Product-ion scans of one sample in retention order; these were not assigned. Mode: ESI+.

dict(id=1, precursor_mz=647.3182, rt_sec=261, peak_mz=[183.1505,211.1436,205.1017,318.1776,212.1491,318.2137,233.0952,415.2590,157.0968,416.2395,146.0568,188.0692,184.1577,158.9887], rel=[1.00,0.69,0.57,0.42,0.32,0.26,0.25,0.24,0.20,0.20,0.20,0.19,0.16,0.15])

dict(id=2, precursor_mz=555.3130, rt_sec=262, peak_mz=[233.1654,261.1594,295.1662,182.0835,199.1832,234.1667,262.1718,185.1650,155.0865,249.1610,360.1896,522.1758,227.1751,226.1237], rel=[1.00,0.53,0.22,0.12,0.11,0.08,0.06,0.06,0.06,0.06,0.05,0.04,0.04,0.04])

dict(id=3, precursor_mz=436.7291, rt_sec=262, peak_mz=[313.6870,201.1252,183.1133,322.1914,337.6925,288.1999,296.1852,224.0191,145.0511,295.6824,305.1503,403.1813,314.1835,401.2803], rel=[1.00,0.76,0.66,0.64,0.54,0.51,0.49,0.43,0.42,0.39,0.38,0.38,0.35,0.35])

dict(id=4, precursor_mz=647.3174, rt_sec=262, peak_mz=[183.1505,211.1453,415.2309,157.1050,205.1006,318.1841,184.1609,233.0989,319.1776,212.1505,188.0728,416.2368,435.2704,626.3570], rel=[1.00,0.47,0.36,0.30,0.22,0.21,0.19,0.14,0.14,0.13,0.13,0.12,0.10,0.09])

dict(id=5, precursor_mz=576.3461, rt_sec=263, peak_mz=[229.1549,185.1668,213.1578,169.1428,155.0834,197.1299,230.1263,404.7274,442.7738,441.7666,198.1316,209.1282,213.1823,377.2206], rel=[1.00,0.63,0.29,0.27,0.19,0.17,0.16,0.14,0.12,0.12,0.11,0.10,0.10,0.10])

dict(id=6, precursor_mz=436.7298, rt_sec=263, peak_mz=[295.6848,313.6861,183.1160,322.1847,201.1277,305.1650,323.1929,296.1887,175.1190,282.0506,211.1042,314.1832,183.0173,313.1136], rel=[1.00,0.83,0.70,0.51,0.50,0.42,0.34,0.33,0.33,0.30,0.24,0.23,0.21,0.21])

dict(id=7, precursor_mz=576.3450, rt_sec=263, peak_mz=[229.1559,185.1661,213.1598,155.0873,526.7999,214.1550,169.1358,219.1458,470.2570,186.1692,197.1282,263.1450,558.2156,243.0987], rel=[1.00,0.77,0.34,0.22,0.21,0.17,0.17,0.16,0.14,0.13,0.13,0.12,0.12,0.11])

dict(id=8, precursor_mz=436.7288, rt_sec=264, peak_mz=[313.6827,183.1134,295.6889,322.1922,401.2780,314.1864,201.1217,305.1588,288.2006,323.1921,240.1510,175.1193,270.1877,282.0595], rel=[1.00,0.83,0.72,0.62,0.58,0.54,0.54,0.52,0.47,0.37,0.36,0.34,0.34,0.33])

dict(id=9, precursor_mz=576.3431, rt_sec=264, peak_mz=[229.1544,185.1645,155.0817,213.1584,441.7595,186.1682,270.1805,404.7168,376.2142,271.1806,230.1579,169.1073,169.1403,180.0896], rel=[1.00,0.57,0.35,0.24,0.13,0.11,0.10,0.08,0.07,0.07,0.07,0.07,0.06,0.06])

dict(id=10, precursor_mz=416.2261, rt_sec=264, peak_mz=[322.1879,183.1146,201.1292,305.1542,175.1207,184.1184,155.1197,296.1889,393.2113,244.0932,211.1513,229.1263,244.1213,254.1618], rel=[1.00,0.67,0.50,0.40,0.27,0.27,0.27,0.24,0.23,0.23,0.22,0.22,0.20,0.20])

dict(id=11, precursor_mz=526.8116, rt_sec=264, peak_mz=[404.7235,405.2213,183.1510,390.7257,342.2381,155.0843,211.1404,356.1910,331.1869,391.7484,391.2452,405.7171,342.2070,391.2188], rel=[1.00,0.46,0.41,0.33,0.27,0.26,0.15,0.15,0.14,0.13,0.12,0.11,0.10,0.09])

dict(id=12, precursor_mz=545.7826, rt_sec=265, peak_mz=[371.1866,279.1730,406.7015,272.1349,360.1891,403.1771,293.1559,219.1117,191.1230,371.6902,315.6739,263.1370,280.1732,307.1571], rel=[1.00,0.53,0.43,0.41,0.41,0.34,0.33,0.26,0.22,0.22,0.21,0.20,0.19,0.19])

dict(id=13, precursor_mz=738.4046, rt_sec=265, peak_mz=[213.1212,360.1899,263.1368,245.1303,205.0988,361.1932,523.2651,231.1669,217.1326,615.3489,213.1561,169.1326,500.2832,183.1737], rel=[1.00,0.60,0.33,0.24,0.21,0.19,0.19,0.18,0.18,0.18,0.16,0.13,0.11,0.10])

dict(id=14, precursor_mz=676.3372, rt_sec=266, peak_mz=[263.1408,213.1252,264.1409,360.1915,166.0926,209.0937,431.2312,245.1288,217.1368,226.1742,183.1520,201.1055,153.1033,197.1314], rel=[1.00,0.51,0.27,0.17,0.14,0.13,0.13,0.12,0.11,0.10,0.10,0.09,0.09,0.09])

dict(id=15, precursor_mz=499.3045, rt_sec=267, peak_mz=[327.6902,328.1930,232.1677,265.1684,239.1474,231.1698,169.1115,218.1327,313.7097,185.0999,370.2443,297.1993,384.2353,167.0978], rel=[1.00,0.44,0.38,0.36,0.34,0.34,0.25,0.23,0.22,0.22,0.22,0.21,0.21,0.20])

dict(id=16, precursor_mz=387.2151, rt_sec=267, peak_mz=[322.1814,288.2001,294.1462,322.2318,185.1005,253.1746,305.1159,166.0928,181.0612,226.0800,175.1380,209.0614,281.0465,294.1862], rel=[1.00,0.45,0.39,0.34,0.32,0.28,0.24,0.24,0.23,0.22,0.19,0.18,0.17,0.16])

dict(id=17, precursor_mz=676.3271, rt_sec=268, peak_mz=[263.1349,213.1280,360.1849,245.1381,431.2344,169.1333,177.1131,197.1278,508.2838,431.2119,219.1503,374.1735,522.8936,183.1572], rel=[1.00,0.65,0.28,0.24,0.24,0.23,0.21,0.21,0.19,0.19,0.18,0.17,0.16,0.15])

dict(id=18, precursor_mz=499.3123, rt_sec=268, peak_mz=[327.6898,328.1885,231.1748,313.6903,183.1478,370.2259,239.1453,384.2239,314.1844,197.1024,232.1731,242.1308,211.1426,265.1645], rel=[1.00,0.48,0.29,0.17,0.13,0.13,0.12,0.11,0.11,0.09,0.09,0.08,0.07,0.07])

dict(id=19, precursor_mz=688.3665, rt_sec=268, peak_mz=[437.2002,169.1349,155.0837,409.2068,338.1359,438.2025,607.3144,195.0751,568.8286,339.1295,167.0869,685.3886,217.1328,230.1078], rel=[1.00,0.85,0.62,0.59,0.56,0.36,0.30,0.29,0.28,0.27,0.26,0.25,0.24,0.24])

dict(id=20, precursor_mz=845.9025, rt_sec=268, peak_mz=[219.1501,318.1783,247.1430,199.1059,227.1061,200.1015,217.1304,183.1491,219.1188,248.1444,579.2696,415.2311,678.8193,687.8396], rel=[1.00,0.98,0.93,0.83,0.49,0.39,0.38,0.36,0.35,0.35,0.34,0.33,0.32,0.31])

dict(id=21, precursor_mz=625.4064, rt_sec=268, peak_mz=[625.4019,201.1259,512.3195,219.1133,253.1677,229.1182,183.1149,271.1734,191.1142,226.0766,494.2964,471.3277,322.2016,181.0957], rel=[1.00,0.90,0.63,0.51,0.36,0.27,0.25,0.21,0.19,0.17,0.16,0.15,0.14,0.13])

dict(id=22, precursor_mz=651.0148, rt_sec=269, peak_mz=[247.1398,219.1498,569.2999,227.1021,217.1348,230.1123,318.1775,213.1272,317.1383,568.6592,186.1259,245.1239,248.1530,568.9860], rel=[1.00,0.67,0.43,0.40,0.27,0.27,0.24,0.23,0.22,0.22,0.20,0.18,0.18,0.18])

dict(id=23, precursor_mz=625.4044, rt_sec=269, peak_mz=[625.4059,201.1224,271.1777,219.1163,183.1159,512.3266,229.1188,253.1719,191.1175,513.3477,513.3113,184.1083,202.1251,435.2979], rel=[1.00,0.53,0.34,0.33,0.32,0.30,0.23,0.19,0.19,0.15,0.15,0.12,0.12,0.11])

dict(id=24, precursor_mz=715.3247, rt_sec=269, peak_mz=[715.3300,223.0520,245.1181,183.0291,331.1980,158.0668,610.2391,412.1137,261.1637,197.1315,679.3421,666.8220,228.1180,166.0880], rel=[1.00,0.27,0.23,0.21,0.18,0.18,0.17,0.17,0.16,0.16,0.16,0.15,0.15,0.15])

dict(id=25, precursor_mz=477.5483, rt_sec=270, peak_mz=[397.1989,440.7049,397.8626,213.0831,471.1825,429.5265,268.0618,169.1294,450.8690,463.1640,335.0929,403.4564,473.8897,438.1856], rel=[1.00,0.48,0.39,0.29,0.22,0.21,0.20,0.20,0.19,0.19,0.18,0.17,0.17,0.17])

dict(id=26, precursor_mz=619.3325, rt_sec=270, peak_mz=[247.1451,219.1495,245.1426,318.1808,204.1380,460.7528,217.1368,496.7639,496.2670,213.1228,227.1018,319.1946,461.2470,220.1576], rel=[1.00,0.88,0.45,0.39,0.27,0.25,0.24,0.23,0.21,0.19,0.19,0.18,0.17,0.16])

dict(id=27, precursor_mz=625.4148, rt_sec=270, peak_mz=[219.1144,201.1262,512.3119,332.1972,191.1206,253.1629,512.3775,271.1812,183.1141,229.1276,332.2344,513.3320,365.6697,435.2837], rel=[1.00,0.87,0.65,0.51,0.47,0.39,0.29,0.27,0.27,0.24,0.21,0.20,0.19,0.18])

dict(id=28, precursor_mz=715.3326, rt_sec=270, peak_mz=[241.0634,239.0927,322.0815,706.3550,245.1300,333.1727,354.1460,631.1445,425.4939,326.0989,545.6414,577.6520,219.1038,323.0602], rel=[1.00,0.69,0.66,0.66,0.65,0.61,0.61,0.60,0.60,0.58,0.58,0.58,0.54,0.53])

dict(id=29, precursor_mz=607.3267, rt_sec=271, peak_mz=[230.1140,231.1191,183.1477,379.1902,213.0870,185.1640,155.0824,213.1567,337.2187,217.1415,594.3453,581.3528,414.7268,183.1180], rel=[1.00,0.24,0.14,0.13,0.12,0.11,0.11,0.10,0.09,0.09,0.09,0.09,0.09,0.08])

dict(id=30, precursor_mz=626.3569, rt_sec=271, peak_mz=[219.1150,191.1167,201.1257,512.3182,332.1985,199.1807,220.1187,271.1743,227.1765,183.1176,295.1635,211.1090,253.1667,548.3649], rel=[1.00,0.33,0.29,0.28,0.21,0.18,0.18,0.15,0.14,0.13,0.10,0.08,0.08,0.08])

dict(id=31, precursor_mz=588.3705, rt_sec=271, peak_mz=[245.1316,211.1467,183.1504,217.1329,358.2098,218.1399,441.3078,246.1299,231.1685,227.1729,324.2582,169.1344,396.8084,471.2829], rel=[1.00,0.59,0.56,0.54,0.37,0.22,0.21,0.16,0.14,0.13,0.12,0.12,0.12,0.12])

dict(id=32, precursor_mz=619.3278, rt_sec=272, peak_mz=[219.1483,247.1461,460.7506,318.1788,496.2705,199.1128,169.1007,248.1453,220.1557,245.1329,227.1072,496.7664,461.2532,204.1296], rel=[1.00,0.88,0.41,0.35,0.33,0.29,0.27,0.26,0.24,0.23,0.22,0.19,0.17,0.16])

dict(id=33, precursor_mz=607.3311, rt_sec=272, peak_mz=[230.1164,365.2207,155.0859,337.2263,183.1503,213.1575,231.1136,217.1271,245.1276,399.1928,594.3528,376.2184,213.0884,211.1405], rel=[1.00,0.23,0.17,0.15,0.12,0.10,0.10,0.09,0.09,0.07,0.07,0.06,0.05,0.05])

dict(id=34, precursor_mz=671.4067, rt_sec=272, peak_mz=[473.2810,376.2316,474.2927,195.1136,360.1879,245.1340,342.1795,377.2427,456.2890,199.1334,475.2831,280.2071,376.2794,669.3680], rel=[1.00,0.24,0.14,0.12,0.11,0.10,0.07,0.07,0.06,0.06,0.06,0.05,0.05,0.05])

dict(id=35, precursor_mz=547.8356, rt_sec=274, peak_mz=[376.2181,376.7168,231.1690,432.7556,169.1369,433.2603,433.7580,211.1410,217.1315,313.7010,419.2578,327.6846,489.7935,328.1880], rel=[1.00,1.00,0.72,0.45,0.30,0.25,0.22,0.21,0.20,0.19,0.17,0.16,0.14,0.14])

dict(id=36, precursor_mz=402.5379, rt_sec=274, peak_mz=[316.8201,251.1562,317.1728,178.1402,166.0843,223.1694,387.2128,383.8707,252.1508,283.1074,183.1458,342.2645,235.1283,240.0909], rel=[1.00,0.95,0.76,0.50,0.49,0.47,0.45,0.39,0.38,0.37,0.35,0.35,0.34,0.34])

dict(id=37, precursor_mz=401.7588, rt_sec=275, peak_mz=[251.1499,223.1590,317.1502,369.1597,316.8203,217.1471,252.1465,297.8156,183.1489,166.0868,178.1414,382.1679,365.2325,364.2283], rel=[1.00,0.40,0.39,0.36,0.30,0.27,0.22,0.21,0.21,0.17,0.16,0.16,0.16,0.16])

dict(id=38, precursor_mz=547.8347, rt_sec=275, peak_mz=[376.2138,432.7509,231.1679,376.7095,211.1448,418.7520,240.1512,433.2598,362.2239,327.6920,419.2812,324.2328,376.2816,377.2040], rel=[1.00,0.62,0.56,0.50,0.31,0.28,0.21,0.21,0.17,0.16,0.15,0.15,0.15,0.15])

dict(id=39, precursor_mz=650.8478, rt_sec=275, peak_mz=[230.1139,231.1156,300.1946,201.1335,463.2631,173.1291,245.1297,365.2133,609.3405,265.0580,213.0887,155.0847,304.1473,471.2359], rel=[1.00,0.18,0.16,0.15,0.15,0.14,0.12,0.11,0.10,0.10,0.09,0.09,0.09,0.08])

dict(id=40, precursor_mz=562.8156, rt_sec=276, peak_mz=[245.1115,199.1486,342.1803,217.1282,171.1513,326.1726,195.1188,344.1786,185.1682,199.1046,187.1090,483.7320,227.0961,306.1501], rel=[1.00,0.48,0.33,0.32,0.28,0.27,0.24,0.24,0.21,0.21,0.20,0.18,0.17,0.16])

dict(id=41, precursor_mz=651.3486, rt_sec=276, peak_mz=[230.1138,201.1268,173.1288,300.1938,365.2211,155.0871,217.1362,213.0872,505.7359,224.0167,487.3116,183.1496,338.2221,252.1346], rel=[1.00,0.84,0.45,0.28,0.27,0.24,0.23,0.20,0.19,0.18,0.18,0.17,0.16,0.16])

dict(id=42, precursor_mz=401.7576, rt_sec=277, peak_mz=[251.1497,223.1572,183.1526,178.1322,364.2313,229.1643,252.1485,224.1608,211.1474,376.1963,342.2356,348.1978,234.1275,279.1563], rel=[1.00,0.43,0.28,0.28,0.23,0.23,0.17,0.13,0.11,0.08,0.08,0.06,0.06,0.06])

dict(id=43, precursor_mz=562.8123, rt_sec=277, peak_mz=[245.1129,171.1507,199.1435,187.1080,227.1056,188.1155,172.1528,344.1980,327.7058,155.0805,197.1335,246.1173,318.6784,344.1729], rel=[1.00,0.43,0.35,0.25,0.23,0.20,0.17,0.15,0.14,0.14,0.14,0.14,0.14,0.14])

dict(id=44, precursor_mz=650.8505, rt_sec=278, peak_mz=[230.1122,201.1252,173.1296,155.0824,365.2196,300.1916,609.3527,594.3348,184.1154,337.2211,213.0884,217.1275,162.0976,610.3325], rel=[1.00,0.30,0.26,0.21,0.20,0.13,0.12,0.12,0.09,0.09,0.08,0.08,0.06,0.06])

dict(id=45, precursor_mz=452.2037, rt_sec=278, peak_mz=[173.1306,166.0867,230.1147,446.6825,449.6880,235.1389,449.1997,167.0876,174.1320,213.0963,448.6935,200.1379,217.1423,449.2387], rel=[1.00,0.39,0.24,0.22,0.19,0.19,0.17,0.17,0.15,0.15,0.15,0.14,0.14,0.13])

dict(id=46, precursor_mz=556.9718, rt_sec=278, peak_mz=[229.1510,185.1666,213.1594,322.1941,169.1342,197.1314,453.2399,421.1655,550.8209,292.1165,453.2771,181.0986,230.1625,211.1017], rel=[1.00,0.68,0.62,0.45,0.36,0.34,0.33,0.31,0.31,0.27,0.25,0.25,0.25,0.24])

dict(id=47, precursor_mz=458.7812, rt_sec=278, peak_mz=[229.1549,365.1955,230.1649,242.9136,233.1327,330.1519,223.1559,316.3666,333.2387,199.1860,384.8301,342.2365,348.1576,178.1368], rel=[1.00,0.54,0.18,0.16,0.16,0.16,0.14,0.12,0.12,0.12,0.12,0.11,0.11,0.11])

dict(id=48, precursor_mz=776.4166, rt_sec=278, peak_mz=[245.1141,169.1344,230.1108,197.1291,583.3242,246.1272,773.4515,217.1324,725.4141,626.3535,707.4078,181.0993,475.2858,192.0673], rel=[1.00,0.39,0.31,0.27,0.22,0.19,0.17,0.17,0.16,0.14,0.14,0.13,0.13,0.12])

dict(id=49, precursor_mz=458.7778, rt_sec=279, peak_mz=[229.1534,365.2003,230.1598,251.1549,200.1478,347.1794,233.1416,366.1900,368.1863,263.0080,223.1637,183.1487,207.1245,446.1971], rel=[1.00,0.38,0.14,0.12,0.11,0.10,0.08,0.08,0.08,0.07,0.07,0.07,0.07,0.07])

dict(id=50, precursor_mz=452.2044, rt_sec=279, peak_mz=[173.1302,166.0892,449.2072,227.1027,407.1595,449.7005,217.1337,201.1196,446.6953,230.1189,326.1707,450.1997,238.0232,185.1664], rel=[1.00,0.55,0.32,0.23,0.21,0.21,0.18,0.17,0.16,0.16,0.15,0.13,0.12,0.11])

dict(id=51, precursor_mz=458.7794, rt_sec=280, peak_mz=[229.1554,365.1935,230.1594,347.1833,251.1496,366.2149,392.2279,450.2742,296.1904,348.1855,386.0175,288.1608,260.1729,279.1410], rel=[1.00,0.37,0.13,0.08,0.08,0.07,0.06,0.05,0.05,0.05,0.04,0.04,0.04,0.04])

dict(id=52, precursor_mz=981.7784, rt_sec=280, peak_mz=[415.2344,205.0959,183.1507,188.0722,211.1460,416.2379,212.1116,169.0966,416.2878,159.1000,185.0904,546.2795,209.1308,146.0613], rel=[1.00,0.53,0.34,0.34,0.34,0.30,0.29,0.17,0.15,0.15,0.13,0.13,0.12,0.12])

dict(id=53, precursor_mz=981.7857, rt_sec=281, peak_mz=[415.2300,183.1497,416.2441,188.0727,205.1056,212.1068,185.0965,211.1075,211.1483,169.1358,146.0664,244.0897,203.0877,268.1596], rel=[1.00,0.49,0.43,0.41,0.37,0.29,0.23,0.21,0.20,0.19,0.16,0.15,0.15,0.14])

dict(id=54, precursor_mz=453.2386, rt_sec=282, peak_mz=[166.0882,217.1300,227.1068,245.1288,326.1752,171.1133,268.1595,244.1254,443.2289,298.1734,181.0843,327.1751,167.0865,217.0777], rel=[1.00,0.47,0.42,0.41,0.30,0.27,0.23,0.12,0.12,0.10,0.10,0.10,0.10,0.10])

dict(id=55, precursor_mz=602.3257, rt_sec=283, peak_mz=[406.7067,371.1855,245.1859,407.2071,371.6877,480.2355,407.7110,272.1360,261.1596,227.1107,233.1642,307.1598,293.1586,403.1882], rel=[1.00,0.90,0.56,0.48,0.39,0.19,0.18,0.18,0.13,0.12,0.12,0.11,0.11,0.09])

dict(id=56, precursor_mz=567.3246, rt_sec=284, peak_mz=[201.1208,229.1202,183.1125,243.1293,322.1867,201.1501,178.1365,336.2090,155.1249,230.1198,147.1060,211.1257,200.1380,244.1340], rel=[1.00,0.79,0.42,0.41,0.37,0.34,0.32,0.27,0.23,0.23,0.23,0.23,0.21,0.20])

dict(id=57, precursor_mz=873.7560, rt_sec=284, peak_mz=[415.2346,188.0699,205.0978,211.1421,183.1488,416.2362,212.1055,159.0969,167.0809,185.0950,416.2695,157.0962,146.0656,184.1550], rel=[1.00,0.73,0.50,0.30,0.27,0.24,0.23,0.22,0.20,0.20,0.19,0.19,0.18,0.17])

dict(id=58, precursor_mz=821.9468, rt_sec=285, peak_mz=[244.1293,736.4026,226.1263,736.9280,155.0877,355.1600,245.1279,171.1148,173.1258,195.0823,183.1521,322.1867,227.1220,147.0979], rel=[1.00,0.41,0.35,0.33,0.18,0.17,0.17,0.16,0.16,0.14,0.14,0.14,0.13,0.13])

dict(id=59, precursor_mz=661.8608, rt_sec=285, peak_mz=[245.1112,199.1066,246.1151,298.1786,583.3439,230.1090,217.1331,583.3107,171.1178,308.3043,430.8604,406.7693,613.9954,324.2406], rel=[1.00,0.33,0.32,0.24,0.22,0.19,0.18,0.18,0.15,0.15,0.15,0.14,0.14,0.14])

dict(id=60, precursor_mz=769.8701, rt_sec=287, peak_mz=[230.1144,211.1432,181.0972,183.1443,226.1181,473.2714,245.1263,337.2231,213.0841,155.1227,227.1088,145.0527,231.1134,437.2067], rel=[1.00,0.22,0.14,0.14,0.14,0.14,0.13,0.13,0.13,0.12,0.12,0.11,0.11,0.11])

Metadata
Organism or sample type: Pseudomonas psychrophila
Study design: Pseudomonas psychrophila JB418 was grown on 10% cheese curd agar and extracted with acetonitrile for LC-MS/MS. Individual biological replicates, a pooled replicate, medium controls and solvent blanks were analysed.
Sample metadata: strain: JB418; extract: acetonitrile; method: Bruker compact qTOF, 90% methanol; medium: 10% cheese curd agar
Project: 20200311 Pseudomonas psychrophila sp JB418 MS2
